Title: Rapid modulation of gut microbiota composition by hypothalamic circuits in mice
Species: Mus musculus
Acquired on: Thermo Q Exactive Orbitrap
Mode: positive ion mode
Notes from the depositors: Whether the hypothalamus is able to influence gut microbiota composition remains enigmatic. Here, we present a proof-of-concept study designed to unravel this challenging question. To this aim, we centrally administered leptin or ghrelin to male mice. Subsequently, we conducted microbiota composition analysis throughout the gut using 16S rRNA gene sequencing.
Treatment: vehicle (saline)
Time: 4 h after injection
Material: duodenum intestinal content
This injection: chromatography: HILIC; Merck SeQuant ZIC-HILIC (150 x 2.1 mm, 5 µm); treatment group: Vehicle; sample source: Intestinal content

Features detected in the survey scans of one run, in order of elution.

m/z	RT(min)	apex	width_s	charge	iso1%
211.1440	5.54	3.3e4	39	-	-
209.1382	5.54	3.2e4	36	-	-
162.1025	5.59	8.5e5	16	-	-
83.0805	5.59	2.7e5	52	-	-
340.2478	5.59	2.3e5	19	1	28
499.2912	5.59	2.2e5	39	-	-
472.2763	5.59	2.1e5	19	-	-
330.2635	5.59	1.9e5	16	-	-
464.3369	5.59	1.1e5	13	-	-
371.2284	5.59	9.4e4	16	-	-
414.2845	5.59	8.9e4	13	-	-
201.1676	5.59	7.9e4	32	-	-
210.0915	5.59	7.5e4	36	-	-
137.1073	5.59	6.5e4	39	-	-
436.3055	5.59	3.9e4	23	-	-
141.0658	5.59	3.5e4	78	-	-
150.0912	5.64	6.0e5	13	-	-
115.1229	5.64	1.2e5	16	-	-
123.0916	5.64	6.8e4	23	-	-
102.1277	5.70	1.1e6	10	1	15
498.3243	5.70	5.1e5	19	1	32
398.2896	5.70	2.5e5	23	1	23
271.0921	5.70	2.2e5	13	-	-
533.3671	5.70	1.9e5	36	1	29
402.3207	5.70	1.3e5	16	-	-
152.0705	5.70	1.1e5	19	-	-
357.2129	5.70	1.1e5	32	-	-
208.0802	5.70	9.5e4	29	-	-
533.3794	5.70	8.6e4	26	-	-
201.1597	5.70	6.7e4	13	-	-
179.1177	5.70	4.9e4	36	-	-
329.2511	5.70	4.6e4	19	-	-
298.1760	5.70	4.5e4	16	-	-
357.1768	5.70	4.0e4	20	-	-
358.2581	5.70	3.6e4	23	-	-
316.2478	5.75	1.3e6	26	1	20
842.6258	5.75	1.9e5	16	1	54
133.3296	5.75	7.5e4	29	-	-
279.1700	5.75	6.1e4	10	-	-
840.6079	5.75	5.1e4	16	-	-
486.3785	5.75	5.0e4	26	-	-
169.1334	5.75	3.9e4	36	-	-
183.1494	5.75	3.4e4	23	-	-
188.1645	5.75	3.4e4	36	-	-
480.2771	5.81	1.1e6	39	1	27
498.2880	5.81	8.5e5	45	-	-
492.1859	5.81	4.2e5	13	-	-
190.0973	5.81	4.0e5	13	-	-
190.0497	5.81	2.2e5	13	-	-
130.1226	5.81	2.1e5	10	-	-
251.0692	5.81	1.4e5	16	-	-
721.3388	5.81	1.1e5	16	1	40
152.1069	5.81	8.3e4	16	-	-
228.1593	5.81	5.3e4	29	-	-
292.2267	5.81	3.8e4	36	-	-
576.3300	5.81	3.6e4	26	-	-
168.1382	5.81	3.3e4	36	-	-
132.1018	5.86	1.6e6	13	-	-
176.1280	5.86	1.4e6	10	-	-
593.3328	5.86	4.5e5	13	-	-
174.1488	5.86	4.0e5	13	-	-
264.1591	5.86	3.3e5	13	-	-
410.1045	5.86	2.4e5	16	-	-
468.2821	5.86	4.2e4	16	-	-
302.3050	5.86	3.9e4	16	-	-
231.1701	5.92	1.6e5	26	-	-
771.3804	5.92	7.2e4	13	-	-
114.1277	5.92	5.7e4	39	-	-
116.1069	5.97	1.4e6	13	1	6
314.2321	5.97	7.8e5	33	1	18
496.2719	5.97	5.1e5	13	1	28
548.3359	5.97	4.7e5	13	-	-
412.3054	5.97	1.7e5	36	1	25
132.8257	5.97	9.6e4	13	-	-
719.3232	5.97	9.2e4	13	1	47
661.3184	5.97	6.7e4	23	-	-
133.0762	5.97	3.5e4	26	-	-
128.1069	6.08	1.2e6	16	1	7
506.2779	6.08	9.8e5	13	-	-
529.2941	6.08	7.1e5	13	1	32
104.0705	6.08	6.6e5	42	-	-
654.3813	6.08	4.6e5	16	1	38
329.1815	6.08	3.2e5	16	-	-
408.3104	6.08	2.6e5	20	1	37
124.0869	6.08	2.3e5	13	-	-
690.5061	6.08	1.3e5	26	1	44
167.1178	6.08	1.0e5	33	-	-
315.0131	6.08	9.4e4	13	-	-
142.0321	6.08	6.8e4	39	-	-
143.1179	6.08	5.4e4	43	-	-
107.0604	6.08	4.6e4	56	-	-
188.0375	6.08	4.1e4	29	-	-
110.0600	6.08	3.9e4	26	-	-
520.3317	6.08	3.2e4	49	-	-
74.0964	6.14	9.4e5	81	-	-
386.2897	6.14	6.4e5	16	1	25
229.1545	6.14	6.2e5	26	1	12
391.1970	6.14	5.4e5	13	-	-
72.0808	6.14	4.1e5	26	-	-
654.3449	6.14	3.8e5	10	-	-
215.1753	6.14	2.9e5	13	-	-
145.1335	6.14	2.5e5	16	-	-
215.1389	6.14	2.3e5	29	-	-
88.0757	6.14	2.3e5	20	-	-
302.2322	6.14	2.1e5	16	-	-
410.2897	6.14	1.9e5	20	-	-
192.0688	6.14	1.8e5	16	-	-
343.1971	6.14	1.7e5	13	-	-
210.0551	6.14	1.4e5	36	-	-
182.9852	6.14	1.2e5	26	-	-
300.2164	6.14	1.1e5	23	-	-
718.5365	6.14	9.7e4	16	1	34
141.1134	6.14	9.1e4	13	-	-
97.0760	6.14	7.4e4	20	-	-
123.0854	6.14	6.9e4	36	-	-
316.2228	6.14	6.7e4	26	-	-
472.3633	6.14	6.7e4	16	-	-
228.1957	6.14	6.2e4	29	-	-
288.1550	6.14	5.5e4	13	-	-
100.1120	6.14	5.5e4	33	-	-
263.1389	6.14	5.1e4	52	-	-
95.0635	6.14	4.7e4	26	-	-
344.2537	6.14	4.3e4	33	-	-
175.1076	6.14	4.2e4	78	-	-
517.3305	6.14	4.0e4	33	-	-
91.0583	6.14	3.9e4	78	-	-
168.1231	6.14	3.7e4	16	-	-
181.0970	6.14	3.6e4	39	-	-
196.0969	6.14	3.5e4	29	-	-
208.1192	6.14	3.2e4	69	-	-
400.3207	6.14	3.2e4	36	-	-
158.1539	6.19	2.0e6	16	1	10
458.3476	6.19	4.7e5	13	1	23
205.0818	6.19	3.4e5	13	-	-
440.3368	6.19	2.8e5	23	1	34
312.2166	6.19	2.4e5	16	-	-
370.2582	6.19	1.4e5	20	-	-
484.3630	6.19	8.9e4	13	-	-
216.1593	6.19	6.5e4	29	-	-
663.3335	6.19	6.2e4	23	-	-
444.3681	6.19	6.1e4	16	-	-
151.0965	6.19	5.3e4	16	-	-
326.3050	6.19	3.5e4	49	-	-
384.2739	6.24	1.2e6	16	1	19
328.3206	6.24	7.7e5	49	1	21
444.3317	6.24	2.5e5	13	-	-
249.1078	6.24	2.1e5	13	-	-
298.2010	6.24	1.7e5	16	-	-
574.3133	6.24	1.6e5	20	1	35
310.3101	6.24	4.0e4	55	-	-
126.0913	6.24	3.8e4	39	-	-
142.1226	6.30	5.0e5	20	1	10
248.1313	6.30	3.8e5	13	-	-
478.3161	6.30	2.3e5	13	-	-
246.1082	6.30	1.8e5	13	-	-
383.2286	6.30	7.4e4	20	-	-
125.1073	6.30	6.8e4	29	-	-
133.0607	6.30	4.4e4	20	-	-
168.1018	6.30	4.0e4	13	-	-
73.0761	6.30	3.8e4	49	-	-
521.5122	6.30	3.6e4	88	-	-
358.2583	6.35	1.6e6	13	-	-
230.1749	6.35	1.5e6	13	-	-
100.0756	6.35	1.4e6	81	-	-
142.0863	6.35	9.3e5	16	1	8
286.2010	6.35	8.7e5	13	-	-
282.2788	6.35	8.2e5	13	-	-
454.3162	6.35	7.4e5	13	-	-
200.1644	6.35	5.6e5	16	1	11
83.0806	6.35	3.7e5	16	-	-
213.1232	6.35	3.7e5	20	-	-
476.3009	6.35	3.6e5	13	-	-
172.1331	6.35	3.5e5	13	-	-
716.5220	6.35	9.1e4	26	1	50
337.2729	6.35	8.9e4	16	-	-
382.2585	6.35	7.9e4	16	-	-
101.1074	6.35	7.6e4	13	-	-
180.1017	6.35	7.3e4	20	-	-
170.0811	6.35	7.1e4	13	-	-
162.1488	6.35	6.3e4	29	-	-
161.0920	6.35	4.4e4	68	-	-
502.4971	6.35	4.1e4	75	-	-
390.3000	6.35	3.9e4	56	-	-
242.1499	6.35	3.7e4	23	-	-
428.3003	6.41	1.4e6	13	-	-
274.2009	6.41	1.0e6	10	-	-
166.0723	6.41	8.6e5	13	-	-
218.1134	6.41	8.2e5	13	-	-
60.0447	6.41	7.7e5	88	-	-
298.2737	6.41	4.8e5	13	1	19
201.0869	6.41	3.2e5	10	1	23
450.2846	6.41	2.0e5	26	-	-
356.2430	6.41	1.5e5	16	-	-
412.2690	6.41	1.5e5	13	-	-
471.3539	6.41	1.4e5	16	-	-
416.3366	6.41	1.3e5	16	-	-
219.0798	6.41	1.0e5	16	-	-
280.2631	6.41	7.9e4	40	-	-
330.2381	6.41	7.8e4	16	-	-
159.0764	6.41	7.2e4	10	-	-
149.1073	6.41	5.1e4	33	-	-
61.0406	6.41	5.0e4	36	-	-
318.2999	6.41	4.2e4	69	-	-
172.0968	6.41	4.2e4	13	-	-
224.0950	6.46	2.0e6	13	1	12
83.0577	6.46	9.3e5	20	-	-
774.5426	6.46	6.6e5	13	1	49
286.2737	6.46	4.6e5	13	-	-
74.0601	6.46	3.3e5	36	-	-
398.2897	6.46	3.2e5	16	1	27
166.0532	6.46	3.1e5	13	-	-
302.3050	6.46	2.6e5	23	-	-
772.5265	6.46	1.9e5	13	-	-
804.5895	6.46	1.7e5	20	1	45
144.1383	6.46	1.3e5	16	-	-
246.1598	6.46	1.3e5	13	-	-
184.0638	6.46	1.3e5	13	-	-
330.2271	6.46	1.1e5	17	-	-
519.2984	6.46	9.0e4	23	-	-
126.0219	6.46	8.8e4	13	-	-
272.1854	6.46	5.7e4	16	-	-
752.5582	6.52	1.8e6	17	1	45
164.0739	6.52	7.9e5	16	-	-
359.1920	6.52	1.9e5	13	-	-
217.1545	6.57	1.1e6	17	1	11
790.5372	6.57	1.0e6	13	1	46
780.5887	6.57	3.4e5	23	1	53
788.5216	6.57	3.0e5	13	-	-
400.2690	6.57	1.4e5	17	-	-
61.0286	6.57	7.5e4	43	-	-
778.5719	6.63	6.6e5	20	1	53
316.2115	6.63	2.5e5	17	1	33
782.5670	6.63	1.3e5	13	-	-
470.3847	6.63	1.0e5	13	-	-
806.6033	6.63	9.8e4	20	1	43
778.5358	6.63	8.2e4	10	-	-
358.2694	6.68	5.1e5	13	-	-
754.5708	6.68	4.8e5	23	1	48
298.1142	6.68	3.2e5	13	-	-
754.5368	6.68	1.9e5	13	-	-
468.3683	6.68	1.0e5	17	-	-
808.6172	6.68	3.5e4	17	-	-
700.5271	6.74	3.6e5	13	-	-
442.3526	6.74	3.5e5	16	1	28
728.5573	6.74	2.4e5	13	1	38
782.6040	6.74	2.4e5	20	1	59
796.5837	6.74	2.2e5	17	1	61
738.5058	6.74	1.9e5	13	-	-
82.5030	6.74	1.6e5	10	-	-
83.0428	6.74	3.9e4	26	-	-
440.3367	6.79	8.7e5	13	1	28
83.0803	6.79	4.9e5	23	-	-
714.5062	6.79	1.8e5	10	-	-
455.3222	6.79	1.0e5	10	-	-
702.5408	6.79	8.1e4	16	-	-
258.1697	6.79	5.6e4	20	-	-
444.3680	6.85	1.5e6	10	1	30
730.5367	6.85	4.1e5	13	1	44
730.5722	6.85	1.4e5	13	-	-
84.0442	6.85	1.3e5	30	-	-
398.2536	6.85	4.4e4	39	-	-
102.0913	6.90	2.0e6	59	1	6
84.0574	6.90	1.3e6	49	-	-
772.5838	6.90	1.0e6	10	1	51
102.0662	6.90	9.7e5	49	1	5
462.2667	6.90	9.1e5	20	1	23
137.0458	6.90	7.3e5	43	-	-
593.3331	6.90	4.7e5	20	-	-
533.2834	6.90	4.1e5	16	-	-
443.3229	6.90	3.1e5	20	-	-
533.2916	6.90	2.9e5	16	-	-
101.0709	6.90	1.9e5	39	-	-
852.5589	6.90	1.2e5	13	-	-
533.0004	6.90	7.1e4	26	-	-
758.6030	6.90	5.8e4	16	-	-
480.2775	6.96	1.4e6	16	1	28
279.1701	6.96	6.9e5	13	-	-
536.3255	6.96	6.4e5	20	1	22
174.1237	6.96	4.6e5	20	-	-
219.1127	6.96	4.1e5	10	-	-
133.3296	6.96	2.3e5	20	-	-
244.1539	6.96	2.2e5	13	-	-
100.1119	6.96	1.1e5	13	-	-
516.3388	6.96	9.3e4	16	-	-
576.3298	6.96	7.6e4	13	-	-
133.5804	6.96	7.4e4	13	-	-
226.6582	6.96	7.2e4	16	-	-
129.0730	6.96	5.1e4	13	-	-
561.3572	6.96	3.4e4	16	-	-
531.3097	7.01	9.5e5	13	-	-
83.0397	7.01	4.6e5	16	-	-
128.1065	7.01	4.5e5	16	-	-
595.3478	7.01	1.7e5	13	-	-
550.3505	7.01	1.6e5	13	-	-
344.2539	7.07	1.0e6	20	1	19
346.2222	7.07	4.0e5	13	-	-
173.0808	7.07	3.6e5	10	-	-
233.1518	7.07	3.5e5	10	-	-
547.3048	7.07	3.0e5	10	-	-
85.0277	7.07	2.5e5	16	-	-
167.1542	7.07	1.9e5	20	-	-
154.0611	7.07	9.6e4	23	-	-
496.2719	7.07	9.5e4	13	-	-
102.1278	7.07	8.4e4	23	-	-
156.0654	7.07	6.2e4	23	-	-
144.9821	7.12	1.7e6	10	-	-
332.2435	7.12	1.0e6	16	1	20
60.0447	7.12	1.0e6	42	-	-
130.1227	7.12	6.8e5	16	-	-
70.0653	7.12	5.5e5	16	-	-
220.1365	7.12	4.4e5	13	-	-
168.1383	7.12	3.4e5	16	-	-
202.1438	7.12	3.1e5	16	-	-
165.1022	7.12	2.6e5	29	-	-
132.1383	7.12	2.5e5	16	-	-
402.2844	7.12	2.1e5	13	-	-
186.1488	7.12	1.7e5	13	-	-
213.1597	7.12	4.8e4	26	-	-
238.1073	7.12	4.6e4	36	-	-
72.0445	7.12	3.7e4	53	-	-
91.0584	7.12	3.7e4	26	-	-
203.1390	7.17	2.0e6	13	1	10
118.0862	7.17	1.3e6	53	-	-
342.2384	7.17	8.2e5	13	-	-
785.5801	7.17	7.2e5	13	-	-
549.3204	7.17	6.5e5	13	1	33
302.1959	7.17	6.2e5	16	1	16
237.1232	7.17	2.4e5	13	-	-
783.5671	7.17	2.2e5	13	-	-
173.0921	7.17	1.8e5	46	-	-
83.0686	7.17	9.5e4	39	-	-
428.2500	7.17	9.5e4	13	-	-
145.1084	7.17	4.9e4	16	-	-
97.0760	7.17	4.3e4	13	-	-
124.0869	7.17	4.0e4	20	-	-
401.2745	7.17	3.5e4	23	-	-
100.0757	7.23	1.9e6	26	-	-
247.1650	7.23	5.0e5	13	-	-
72.0809	7.23	4.3e5	29	-	-
158.0964	7.23	4.3e5	13	-	-
441.3069	7.23	3.4e5	20	1	26
138.0913	7.23	2.9e5	29	-	-
170.0964	7.23	2.8e5	13	-	-
332.2065	7.23	2.4e5	16	-	-
270.1333	7.23	2.3e5	39	-	-
330.2273	7.23	2.2e5	36	-	-
61.0286	7.23	1.5e5	39	-	-
288.1914	7.23	1.3e5	13	-	-
118.1226	7.28	1.7e6	16	-	-
224.0950	7.28	5.1e5	13	-	-
836.5434	7.28	4.8e5	10	1	62
88.1120	7.28	1.6e5	62	-	-
166.0533	7.28	1.4e5	13	-	-
346.2331	7.28	7.2e4	23	-	-
414.2347	7.28	6.0e4	20	-	-
84.0574	7.34	1.5e6	33	1	5
220.1079	7.34	1.4e6	13	-	-
265.1544	7.34	1.2e6	13	-	-
137.0509	7.34	9.1e5	10	-	-
174.1488	7.34	3.5e5	20	-	-
99.0917	7.34	3.0e5	13	-	-
475.2917	7.34	2.5e5	26	-	-
153.1022	7.34	1.8e5	23	-	-
83.0664	7.34	1.7e5	68	-	-
269.1072	7.34	1.7e5	23	-	-
334.2043	7.34	1.0e5	16	-	-
82.0527	7.34	1.0e5	81	-	-
814.5528	7.34	8.0e4	13	-	-
83.0453	7.34	6.7e4	59	-	-
170.0925	7.34	6.5e4	29	-	-
270.0849	7.39	1.9e6	13	-	-
514.1600	7.39	1.3e6	13	-	-
235.1109	7.39	7.7e5	16	-	-
202.0897	7.39	2.3e5	33	-	-
400.2185	7.39	2.1e5	13	-	-
145.1335	7.39	1.2e5	55	-	-
329.1815	7.39	1.0e5	13	-	-
432.2799	7.39	1.0e5	33	-	-
290.1596	7.39	9.4e4	20	-	-
130.5333	7.39	8.4e4	26	-	-
146.0812	7.39	6.4e4	59	-	-
171.0763	7.39	6.4e4	92	-	-
788.5433	7.45	1.6e6	16	1	45
84.0575	7.45	1.4e6	26	1	5
151.0865	7.45	1.4e6	13	-	-
378.2383	7.45	9.7e5	10	-	-
352.3205	7.45	8.0e5	404	-	-
230.1384	7.45	7.0e5	13	-	-
83.0810	7.45	5.1e5	55	-	-
318.2095	7.45	4.0e5	16	-	-
429.3070	7.45	3.8e5	16	-	-
152.0705	7.45	3.4e5	13	-	-
195.1227	7.45	2.1e5	49	-	-
528.3757	7.45	2.0e5	19	-	-
168.0768	7.45	2.0e5	78	-	-
760.5103	7.45	1.8e5	10	-	-
220.1000	7.45	1.7e5	29	-	-
210.1124	7.45	1.6e5	16	-	-
79.0416	7.45	1.5e5	75	-	-
330.2635	7.45	1.4e5	13	-	-
